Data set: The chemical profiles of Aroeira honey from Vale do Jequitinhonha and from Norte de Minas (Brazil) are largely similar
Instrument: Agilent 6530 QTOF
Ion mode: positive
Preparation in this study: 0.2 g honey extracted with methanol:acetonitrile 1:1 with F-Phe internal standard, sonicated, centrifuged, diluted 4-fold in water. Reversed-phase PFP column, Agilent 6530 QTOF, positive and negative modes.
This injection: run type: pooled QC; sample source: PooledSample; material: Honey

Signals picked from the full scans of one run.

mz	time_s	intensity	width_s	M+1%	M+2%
320.124	402	6.0e3	4	-	-
242.100	405	6.9e3	4	19	-
189.066	406	8.1e3	4	-	-
389.179	407	1.0e4	4	21	-
110.071	411	5.8e3	4	-	-
302.114	411	4.8e4	4	18	-
320.124	411	2.4e4	4	18	-
130.065	413	6.3e3	6	-	-
280.118	414	1.2e4	6	-	-
175.087	414	7.4e3	12	-	-
266.139	414	2.4e4	4	16	3
284.150	414	8.7e3	5	27	-
217.105	414	5.2e3	29	-	-
367.150	415	9.7e3	4	24	9
118.920	415	8.6e3	129	-	-
136.076	415	5.5e3	4	-	-
290.139	417	5.3e3	4	-	-
160.076	417	5.6e3	8	-	-
389.178	418	2.0e4	4	19	5
335.125	425	1.5e4	4	19	-
178.086	427	1.1e4	6	15	-
132.081	427	4.9e3	7	-	-
105.070	430	1.1e5	4	10	-
103.054	430	9.1e3	4	12	-
331.129	431	6.0e3	4	21	-
349.140	431	4.9e3	4	-	-
284.150	432	3.4e4	17	15	3
266.139	433	7.6e4	17	16	3
136.931	435	9.9e3	131	-	-
227.126	436	1.7e4	4	13	-
121.065	437	5.6e3	6	-	-
148.076	438	8.3e3	4	-	-
124.076	441	5.3e3	4	-	-
138.072	441	2.1e5	4	11	1
121.047	441	2.5e4	5	9	-
125.040	441	2.4e4	4	10	-
118.065	441	1.7e4	4	10	-
170.082	441	1.6e4	4	11	-
184.077	442	8.2e3	4	14	-
263.126	442	7.7e3	4	14	-
153.091	442	5.9e3	4	-	-
428.182	446	8.3e3	4	28	-
121.053	447	8.2e3	8	-	-
158.060	448	8.6e3	4	-	-
216.102	448	1.2e4	4	-	-
176.107	449	6.2e3	5	16	-
340.141	452	7.2e3	4	-	-
322.201	453	5.0e3	9	23	-
220.133	453	6.7e3	4	-	-
373.183	454	5.9e3	4	31	-
309.099	454	5.0e3	5	-	-
529.153	455	2.5e4	4	25	5
367.100	455	6.1e3	5	26	-
380.134	455	9.4e3	4	-	-
121.060	455	8.6e3	2	-	-
381.145	455	7.5e3	112	28	-
520.203	456	8.2e3	8	29	8
136.076	456	4.9e3	4	-	-
121.064	457	5.4e3	3	-	-
260.129	460	7.4e3	4	-	-
300.181	462	1.9e4	4	24	-
340.140	463	1.4e5	10	18	-
358.150	463	6.8e4	11	18	5
121.064	463	5.0e3	8	-	-
380.132	464	8.9e3	9	-	-
238.144	464	5.8e3	5	-	-
220.134	465	2.0e4	7	16	-
105.070	465	6.3e3	4	-	-
367.100	465	5.1e3	11	-	-
162.055	466	1.7e4	4	13	-
529.154	467	6.0e3	4	26	-
322.129	467	6.2e3	11	-	-
261.131	468	2.4e4	11	15	-
360.106	468	1.2e4	4	21	-
227.126	472	7.3e3	5	16	-
118.065	473	7.6e3	4	-	-
130.066	473	6.1e3	5	-	-
157.076	473	5.8e3	4	-	-
121.052	476	8.3e3	20	-	-
327.134	477	6.8e3	4	24	-
337.140	478	5.7e3	19	-	-
109.065	479	5.7e4	4	9	-
118.066	479	1.7e4	4	-	-
105.070	479	1.5e4	4	-	-
151.076	479	1.0e4	5	-	-
137.060	479	3.1e5	4	8	1
150.092	479	3.0e5	4	9	1
179.071	479	1.8e5	4	10	1
133.065	479	8.9e4	4	12	-
135.080	479	4.5e4	4	12	-
161.060	479	3.8e4	4	10	-
196.097	479	2.0e4	4	13	-
121.064	479	2.0e4	4	11	-
119.073	479	7.5e3	4	-	-
118.042	479	6.4e3	5	-	-
103.055	479	6.1e3	4	11	-
123.081	479	6.0e3	4	-	-
360.107	479	5.4e3	6	23	10
254.093	481	4.9e3	4	20	-
529.153	483	1.8e4	4	26	6
